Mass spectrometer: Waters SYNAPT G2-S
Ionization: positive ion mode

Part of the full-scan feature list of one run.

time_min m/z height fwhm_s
3.49 170.060 1.5e4 20
3.49 391.099 1.4e4 15
3.49 199.022 1.1e4 15
3.49 344.243 1.1e4 17
3.49 151.076 9.5e3 15
3.49 302.196 8.2e3 20
3.49 225.110 4.1e3 15
3.49 130.050 3.0e3 15
3.49 215.068 2.7e3 28
3.57 359.131 9.3e3 17
3.57 205.080 7.8e3 20
3.57 407.167 3.6e3 17
3.62 483.146 2.6e4 21
3.62 267.121 5.9e3 20
3.62 383.131 5.4e3 17
3.62 477.136 4.9e3 17
3.62 307.115 3.9e3 17
3.62 497.125 3.9e3 25
3.62 249.111 3.0e3 21
3.62 499.115 2.8e3 12
3.70 131.050 7.6e4 21
3.70 415.099 4.9e4 17
3.70 103.055 4.0e4 13
3.70 171.081 1.3e4 17
3.70 118.066 5.3e3 17
3.70 233.117 5.3e3 17
3.70 137.060 4.4e3 17
3.70 217.086 3.1e3 28
3.70 251.126 3.0e3 33
3.70 255.120 2.7e3 17
3.70 410.145 2.7e3 20
3.76 481.130 5.6e3 17
3.76 425.143 4.4e3 17
3.76 263.089 3.7e3 17
3.76 269.136 3.0e3 28
3.76 223.096 2.7e3 17
3.76 445.109 2.5e3 17
3.76 271.151 2.2e3 28
3.84 185.115 4.0e3 15
3.90 399.160 2.6e3 16
4.04 509.162 2.6e4 21
4.04 239.139 1.4e4 20
4.04 197.081 1.0e4 20
4.04 265.104 7.1e3 17
4.04 397.146 7.0e3 17
4.04 281.100 4.1e3 12
4.04 221.115 2.3e3 25
4.10 227.059 6.1e3 21
4.10 409.146 4.1e3 17
4.10 139.007 2.3e3 21
4.18 369.151 1.7e5 13
4.18 519.219 1.4e4 21
4.18 125.096 1.2e4 13
4.18 311.148 8.1e3 24
4.18 391.133 7.9e3 28
4.18 285.185 5.3e3 25
4.18 135.117 3.3e3 17
4.18 107.086 3.2e3 20
4.18 193.121 3.0e3 20
4.18 172.976 2.7e3 17
4.23 293.147 4.9e5 13
4.23 271.165 1.5e5 13
4.23 130.066 5.8e4 17
4.23 429.172 5.2e4 15
4.23 130.050 2.8e4 13
4.23 254.138 1.8e4 13
4.23 315.129 1.7e4 13
4.23 147.077 1.6e4 13
4.23 129.066 1.4e4 13
4.23 265.122 9.3e3 13
4.23 505.239 7.0e3 13
4.23 286.201 6.6e3 20
4.23 276.120 5.2e3 17
4.23 253.154 5.0e3 25
4.23 354.227 3.8e3 28
4.23 451.155 2.2e3 28
4.23 273.169 2.2e3 20
4.23 164.065 2.2e3 13
4.37 223.073 7.1e3 16
4.37 328.211 6.8e3 20
4.37 253.141 3.3e3 33
4.43 369.151 2.1e4 12
4.43 533.234 1.3e4 23
4.43 269.136 7.6e3 23
4.43 519.254 6.9e3 16
4.43 303.132 5.1e3 28
4.43 299.200 3.6e3 12
4.43 271.205 3.5e3 33
4.57 330.227 5.1e4 13
4.57 285.185 1.5e4 20
4.70 413.141 5.4e3 13
4.70 385.145 4.6e3 12
4.70 113.964 4.4e3 279
4.78 286.201 1.5e6 12
4.78 249.109 3.8e3 15
4.78 144.102 3.8e3 23
4.90 267.120 2.8e4 15
4.90 461.104 9.1e3 20
4.90 233.076 5.0e3 33
4.90 151.076 4.0e3 20
4.98 330.227 4.1e4 12
5.11 268.910 2.7e3 84
5.11 190.933 2.7e3 92
5.11 195.912 2.6e3 92
5.11 299.127 2.2e3 20
5.17 463.156 8.9e4 16
5.17 151.076 2.0e4 12
5.17 458.201 9.4e3 12
5.17 247.132 6.0e3 12
5.31 267.074 1.1e4 12
5.31 245.079 4.8e3 20
5.36 286.201 6.5e4 12
5.36 227.128 2.8e3 12
5.36 137.988 2.4e3 176
5.44 328.211 8.5e3 36
5.44 371.167 3.8e3 16
5.58 130.050 3.7e3 16
5.64 125.096 2.7e3 20
5.72 130.065 1.5e4 28
5.72 416.263 4.3e3 24
5.72 455.066 2.4e3 12
5.78 307.115 1.3e4 33
5.78 465.194 1.0e4 25
5.78 199.021 4.8e3 17
5.78 298.201 4.4e3 20
5.83 330.227 1.6e5 12
5.83 565.260 4.8e4 15
5.83 288.217 2.5e4 15
5.83 469.203 1.1e4 15
5.83 450.174 9.9e3 15
5.83 332.231 9.7e3 29
5.83 356.242 5.6e3 15
5.83 159.117 4.7e3 20
5.83 374.252 4.0e3 37
5.83 467.189 3.1e3 25
5.83 141.070 3.0e3 20
5.83 117.070 2.9e3 15
5.83 128.063 2.6e3 15
5.83 143.086 2.5e3 20
5.92 527.188 8.9e4 17
5.92 477.172 4.7e4 13
5.92 463.156 2.2e4 12
5.92 165.091 1.5e4 17
5.92 151.075 7.0e3 17
5.92 311.164 4.3e3 29
5.92 180.102 3.4e3 20
5.92 247.133 3.3e3 17
5.97 324.180 5.6e3 32
5.97 249.112 4.0e3 24
5.97 385.145 3.0e3 25
5.97 201.164 2.6e3 17
6.05 431.188 1.5e4 20
6.05 455.188 1.5e4 17
6.05 229.086 1.4e4 17
6.05 402.284 1.3e4 24
6.05 411.162 7.3e3 29
6.05 247.094 3.8e3 17
6.05 157.050 2.8e3 20
6.05 471.219 2.5e3 32
6.05 145.065 2.4e3 22
6.11 565.260 1.0e5 16
6.11 331.226 4.1e4 17
6.11 282.111 2.0e4 25
6.11 493.166 1.4e4 17
6.11 533.234 1.3e4 29
6.11 349.237 8.6e3 29
6.11 489.247 7.3e3 13
6.11 288.159 6.9e3 34
6.11 277.142 6.1e3 20
6.11 285.184 5.5e3 25
6.11 435.162 5.3e3 17
6.11 259.132 3.9e3 20
6.11 581.227 3.7e3 37
6.11 219.138 3.4e3 17
6.11 429.171 2.8e3 16
6.11 310.142 2.4e3 16
6.11 231.137 2.3e3 17
6.20 457.203 3.2e4 12
6.20 301.141 1.0e4 16
6.20 507.255 8.8e3 20
6.20 409.146 7.1e3 16
6.20 295.205 6.8e3 29
6.20 560.306 3.9e3 20
6.20 297.167 3.2e3 20
6.20 261.148 3.2e3 32
6.20 283.205 2.8e3 12
6.20 281.172 2.3e3 61
6.20 469.203 2.3e3 29
6.26 310.201 2.6e6 17
6.26 563.245 1.2e5 17
6.26 347.221 5.5e4 25
6.26 251.127 5.4e4 17
6.26 358.258 2.1e4 17
6.26 121.102 1.4e4 17
6.26 273.110 1.2e4 29
6.26 332.184 1.2e4 20
6.26 477.171 8.6e3 17
6.26 149.096 8.6e3 25
6.26 299.200 6.3e3 20
6.26 365.120 6.0e3 17
6.26 317.211 5.5e3 24
6.26 255.210 5.3e3 20
6.26 165.091 4.1e3 17
6.26 167.107 4.0e3 25
6.26 491.266 3.5e3 16
6.26 437.177 3.4e3 29
6.26 259.093 3.3e3 12
6.26 273.221 2.9e3 12
6.26 131.086 2.8e3 32
6.26 307.162 2.7e3 17
6.26 145.102 2.5e3 54
6.26 165.070 2.3e3 25
6.31 300.216 8.8e4 12
6.31 505.239 3.7e4 16
6.31 271.205 2.7e4 12
6.31 253.195 2.5e4 12
6.31 447.237 1.3e4 20
6.31 237.110 1.3e4 16
6.31 123.117 6.3e3 24
6.31 607.307 6.3e3 24
6.31 354.227 6.0e3 20
6.31 133.101 5.3e3 24
6.31 151.112 4.5e3 20
6.31 461.178 4.2e3 17
6.31 373.274 4.1e3 20
6.31 233.116 3.5e3 20
6.31 171.117 3.3e3 16
6.40 336.217 2.3e4 13
6.40 204.086 7.6e3 17
6.40 476.190 6.8e3 17
6.40 201.055 2.7e3 29
6.40 147.081 2.4e3 25
6.40 275.126 2.2e3 37
6.46 356.243 5.2e4 22
6.46 287.200 3.5e4 17
6.46 549.265 3.3e4 20
6.46 185.096 2.8e4 24
6.46 413.177 2.5e4 22
6.46 389.121 1.9e4 17
6.46 435.198 8.3e3 22
6.46 400.268 4.0e3 20
6.46 269.190 3.9e3 46
6.46 237.147 3.5e3 20
6.46 283.151 2.8e3 41
6.46 481.201 2.8e3 22
6.46 265.140 2.5e3 25
6.46 293.135 2.5e3 34
6.54 312.217 4.2e5 17
6.54 253.143 1.3e4 17
6.54 177.091 5.7e3 29
6.54 439.193 5.4e3 24
6.54 453.208 3.9e3 29
6.54 199.021 3.4e3 37
6.54 293.173 2.8e3 25
6.60 314.232 3.9e5 12
6.60 451.193 2.7e4 12
6.60 448.305 8.0e3 34
6.60 279.158 6.7e3 17
6.60 296.125 6.6e3 17
6.60 367.136 5.6e3 25
6.60 360.273 5.1e3 32
6.60 326.232 2.9e3 16
6.60 511.250 2.9e3 20
6.60 589.296 2.7e3 34
6.60 189.164 2.6e3 20
6.60 483.219 2.3e3 46
6.68 204.087 1.1e4 16
6.68 459.219 8.4e3 20
6.68 138.055 8.3e3 29
6.68 151.076 3.3e3 16
6.74 358.259 8.9e5 16
6.74 355.263 3.5e5 17
6.74 373.273 6.4e4 17
6.74 337.252 1.8e4 17
6.74 391.136 6.8e3 25
6.74 321.168 5.6e3 17
6.74 183.118 3.9e3 29
6.74 213.164 3.4e3 49
6.74 119.086 3.0e3 17
6.74 247.169 2.7e3 29
6.74 235.169 2.4e3 25
6.74 105.070 2.2e3 74
6.74 353.193 2.2e3 17
6.80 535.214 2.0e4 16
6.80 357.279 1.5e4 17
6.80 591.313 1.3e4 25
6.80 319.190 1.0e4 16
6.80 165.091 9.5e3 16
6.80 161.133 9.2e3 12
6.80 137.133 8.3e3 20
6.80 412.283 7.3e3 20
6.80 382.258 6.0e3 24
6.80 317.250 4.9e3 24
6.80 453.172 4.9e3 17
6.80 301.179 4.7e3 20
6.80 391.208 3.5e3 16
6.88 328.248 2.3e5 17
6.88 535.285 1.7e4 17
6.88 257.226 7.1e3 20
6.88 430.295 5.0e3 12
6.88 441.208 4.8e3 20
6.88 648.332 4.1e3 29
6.94 415.193 1.2e5 13
6.94 340.248 2.8e4 13
6.94 369.151 1.3e4 22
6.94 261.109 7.0e3 17
6.94 251.128 6.9e3 17
6.94 437.175 6.7e3 17
6.94 533.233 5.7e3 17
6.94 414.299 4.9e3 25
6.94 485.235 4.6e3 25
6.94 172.976 3.0e3 20
6.94 232.997 2.9e3 17
6.94 651.369 2.5e3 17
7.02 255.211 1.7e4 17
7.02 489.244 1.1e4 17
7.02 384.273 5.6e3 20
7.02 393.151 5.5e3 20
7.02 449.178 5.0e3 34
7.02 233.154 3.1e3 25
7.02 251.163 3.0e3 20
7.08 631.343 2.9e3 20
7.08 344.187 2.3e3 20
7.15 342.264 2.1e4 15
7.15 250.178 3.5e3 12
7.21 470.287 3.3e4 20
7.21 591.312 5.1e3 12
7.21 139.988 4.7e3 150
7.21 437.213 3.6e3 20
7.21 100.957 2.2e3 149
7.21 523.287 2.2e3 17
7.27 513.266 8.9e3 12
7.27 357.279 4.3e3 20
7.35 355.263 1.8e4 25
7.35 240.232 1.1e4 20
7.35 315.171 3.3e3 16
7.49 299.125 1.6e5 25
7.49 277.144 1.6e4 16
7.55 416.315 6.7e3 21
7.63 350.254 3.2e3 23
8.01 307.188 3.7e3 16
8.09 359.240 2.6e4 12
8.09 332.330 1.7e4 12
8.21 241.178 4.3e3 23
8.42 235.169 6.9e3 21
8.42 289.154 5.9e3 16
8.42 287.198 2.5e3 16
8.56 365.135 8.1e4 12
8.62 269.208 1.1e4 17
8.62 335.219 5.0e3 20
8.62 313.235 3.9e3 20
8.68 335.125 4.8e4 15
8.68 351.099 8.2e3 15
8.68 579.352 5.7e3 20
8.68 279.193 3.5e3 20
8.68 317.208 2.8e3 24
8.76 301.141 6.3e4 13
8.96 283.224 7.8e3 17
8.96 228.232 3.9e3 17
8.96 311.219 3.5e3 20
8.96 327.250 3.3e3 17
8.96 771.483 2.4e3 13
9.04 331.224 2.9e4 15
9.04 375.250 1.4e4 15
9.04 419.275 7.6e3 20
9.04 313.213 4.1e3 15
9.09 309.203 1.1e4 12
9.09 413.265 2.6e3 72
9.09 363.250 2.4e3 20
9.23 251.046 3.6e3 13
9.29 341.266 7.4e4 17
9.29 297.240 4.8e4 17
9.29 385.292 4.7e4 17
9.29 429.317 2.6e4 17
9.29 473.343 4.9e3 24
9.29 374.302 2.2e3 17
9.37 226.951 2.7e3 129
9.43 184.889 6.2e3 88
9.51 311.255 2.8e4 15
9.51 355.281 1.8e4 15
9.51 170.096 7.3e3 261
9.51 256.263 3.9e3 20
9.51 301.075 2.2e3 104
9.57 229.141 5.6e3 268
9.57 337.235 5.6e3 16
9.57 487.359 4.3e3 16
9.57 443.333 4.0e3 16
9.57 425.286 3.6e3 20
9.57 399.307 3.0e3 33
9.63 173.079 8.1e3 273
9.63 270.278 2.4e3 20
9.76 325.271 4.3e3 20
9.90 369.297 7.3e3 16
9.90 413.322 3.7e3 16
9.98 217.105 6.1e3 268
9.98 550.627 5.8e3 20
10.04 273.167 2.8e3 253
10.56 413.265 1.7e4 15
10.56 393.296 1.6e4 12
10.64 215.125 3.2e3 260
